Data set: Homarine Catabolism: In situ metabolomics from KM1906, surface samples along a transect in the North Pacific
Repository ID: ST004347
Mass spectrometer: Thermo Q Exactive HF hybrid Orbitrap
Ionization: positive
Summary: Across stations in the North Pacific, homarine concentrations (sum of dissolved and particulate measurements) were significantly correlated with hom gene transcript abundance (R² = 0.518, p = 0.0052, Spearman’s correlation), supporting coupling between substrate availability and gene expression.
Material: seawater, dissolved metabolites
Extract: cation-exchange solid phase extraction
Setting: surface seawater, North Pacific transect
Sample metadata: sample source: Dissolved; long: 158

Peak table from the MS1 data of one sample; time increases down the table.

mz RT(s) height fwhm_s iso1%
138.066 326 2.5e4 22 -
243.207 326 1.8e4 13 -
191.164 327 2.7e4 17 -
84.058 328 3.2e4 20 -
123.056 328 2.9e4 20 -
77.039 328 2.8e4 58 -
157.097 328 2.7e4 15 -
360.181 328 2.6e4 21 -
235.081 328 2.1e4 12 -
334.310 328 1.7e4 16 -
192.945 329 7.0e4 43 -
420.332 329 3.6e4 88 -
68.050 329 2.7e4 5 -
332.186 329 2.7e4 19 -
186.197 329 2.4e4 8 -
285.201 329 6.2e4 27 -
277.922 329 6.1e4 39 -
213.094 329 1.6e4 7 -
404.033 330 3.4e4 35 -
189.066 330 3.1e4 34 -
388.212 330 3.1e4 32 -
286.213 330 3.0e4 11 -
123.997 330 1.7e4 7 -
134.090 332 5.3e4 14 -
319.055 332 5.2e4 50 -
399.110 332 3.2e4 27 -
680.481 332 2.9e4 25 -
228.232 332 4.4e4 64 -
708.513 332 4.2e4 45 -
141.509 332 3.8e4 12 -
144.081 332 3.3e4 40 -
111.067 332 2.6e4 11 -
485.866 333 2.5e4 9 -
384.359 334 3.9e4 17 -
248.164 334 3.8e4 46 -
256.166 334 2.9e4 13 -
427.109 334 2.9e4 43 -
88.051 334 2.7e4 15 -
128.071 334 2.5e4 5 -
141.198 334 2.3e4 8 -
141.162 335 5.9e4 8 -
144.087 335 3.9e4 31 -
288.290 335 3.1e4 7 -
211.108 335 2.9e4 7 -
140.143 335 2.8e4 33 -
140.985 336 3.8e4 9 -
126.128 336 1.9e4 12 -
290.269 337 5.2e4 249 -
139.059 337 2.3e4 5 -
143.081 338 7.1e4 34 -
392.288 338 4.7e4 48 -
133.084 338 4.3e4 29 -
227.313 338 2.9e4 38 -
226.053 338 2.4e4 7 -
200.134 339 5.7e4 23 -
156.150 339 4.2e4 35 -
101.108 339 3.9e4 19 -
116.053 339 3.1e4 62 -
151.092 339 3.0e4 40 -
134.091 340 7.4e4 21 -
369.135 341 7.3e4 17 -
536.166 341 3.8e4 19 -
158.137 341 3.0e4 42 -
297.041 341 2.6e4 12 -
137.108 341 1.9e4 12 -
96.077 342 3.1e4 32 -
183.169 342 2.8e4 6 -
340.349 342 2.3e4 8 -
119.061 343 6.0e4 28 -
207.018 343 5.9e4 14 -
358.202 343 5.9e4 21 -
342.108 343 4.4e4 25 -
180.096 343 4.1e4 32 -
78.035 343 3.4e4 25 -
66.035 343 3.0e4 25 -
71.069 343 2.5e4 93 -
478.866 343 2.4e4 9 -
133.106 343 2.3e4 14 -
140.640 345 5.4e4 21 -
226.160 345 4.7e4 29 -
324.217 345 2.5e4 32 -
141.510 346 5.2e4 20 -
227.311 346 4.1e4 27 -
127.051 346 3.9e4 45 -
73.085 346 3.6e4 6 -
191.164 346 3.5e4 18 -
164.137 346 2.9e4 63 -
680.482 346 2.6e4 9 -
141.198 346 2.4e4 10 -
136.102 346 2.3e4 12 -
396.917 346 2.0e4 11 -
460.270 346 2.0e4 8 -
186.186 347 3.1e4 8 -
84.081 347 2.6e4 6 -
155.118 347 2.2e4 20 -
123.995 347 1.8e4 10 -
288.290 348 4.5e4 20 -
84.058 348 3.9e4 9 -
152.128 348 2.6e4 30 -
141.162 349 4.7e4 10 -
286.213 349 2.6e4 27 -
117.111 349 2.4e4 30 -
165.139 349 2.0e4 40 -
343.155 349 1.9e4 68 -
360.181 350 3.3e4 11 -
113.079 350 2.6e4 12 -
193.095 350 2.4e4 10 -
340.268 351 7.3e4 62 -
234.186 351 3.8e4 21 -
709.516 351 2.4e4 29 -
140.986 351 2.0e4 8 -
359.205 351 1.9e4 15 -
142.004 351 1.8e4 12 -
124.062 351 1.6e4 4 -
106.053 352 2.9e4 28 -
147.081 353 2.2e4 9 -
174.113 353 2.0e4 70 -
121.072 353 1.9e4 11 -
239.149 353 1.7e4 17 -
105.070 353 1.6e4 7 -
195.123 354 2.7e4 24 -
213.160 354 2.5e4 24 -
316.189 354 2.1e4 12 -
114.067 354 2.1e4 16 -
218.937 354 1.8e4 11 -
234.134 354 1.6e4 9 -
313.176 355 2.8e4 62 -
160.023 355 1.6e4 19 -
113.060 355 1.6e4 7 -
91.030 355 6.6e4 370 -
105.045 355 3.8e4 151 -
102.067 355 3.2e4 26 -
126.066 355 1.8e4 17 -
153.091 355 1.7e4 7 -
62.044 356 1.9e4 9 -
124.112 356 1.7e4 14 -
340.349 357 1.9e4 15 -
125.096 357 1.5e4 10 -
195.027 358 5.6e4 35 -
89.060 358 2.1e4 81 -
154.050 358 2.0e4 24 -
82.066 358 2.0e4 35 -
156.102 358 1.7e4 10 -
156.991 359 2.4e4 16 -
181.015 359 1.9e4 57 -
536.166 360 2.2e4 16 -
318.028 361 3.6e4 76 -
126.055 361 2.6e4 6 -
133.064 361 1.5e4 28 -
183.169 362 2.4e4 46 -
127.125 362 2.1e4 26 -
98.091 362 2.0e4 7 -
155.107 362 1.7e4 14 -
278.212 362 1.6e4 55 -
126.128 363 2.6e4 36 -
273.254 363 2.3e4 17 -
181.122 363 1.9e4 8 -
350.327 363 1.7e4 17 -
123.041 363 1.5e4 16 -
288.253 363 1.5e4 14 -
220.134 364 7.3e4 232 -
424.264 364 6.3e4 5 -
343.296 364 6.1e4 69 -
353.937 364 6.0e4 5 -
475.298 364 3.4e4 5 -
244.264 364 3.3e4 60 -
493.328 364 2.6e4 13 -
460.270 364 2.4e4 32 -
398.375 364 2.3e4 12 -
438.380 364 2.1e4 47 -
521.359 364 2.1e4 7 -
381.384 364 2.0e4 18 -
240.233 364 1.9e4 21 -
401.888 364 1.7e4 20 -
432.239 364 1.6e4 28 -
338.057 364 1.6e4 25 -
533.281 364 1.5e4 9 -
275.176 364 1.5e4 15 -
359.055 364 1.5e4 7 -
125.082 366 1.7e4 76 -
183.161 367 2.5e4 56 -
126.055 369 2.4e4 7 -
68.050 369 2.3e4 68 -
168.123 369 1.5e4 26 -
173.130 370 2.1e4 25 -
218.101 370 1.5e4 12 -
304.285 371 1.6e4 29 -
193.134 374 2.7e4 54 -
180.952 374 1.7e4 12 -
251.985 375 1.5e4 59 -
259.170 375 1.5e4 7 -
230.140 376 6.6e4 100 -
384.359 376 3.3e4 38 -
358.234 376 2.1e4 58 -
189.066 376 1.8e4 43 -
227.201 376 1.7e4 51 -
194.998 376 1.6e4 22 -
105.070 376 1.6e4 12 -
306.181 376 1.5e4 29 -
164.107 376 1.5e4 11 -
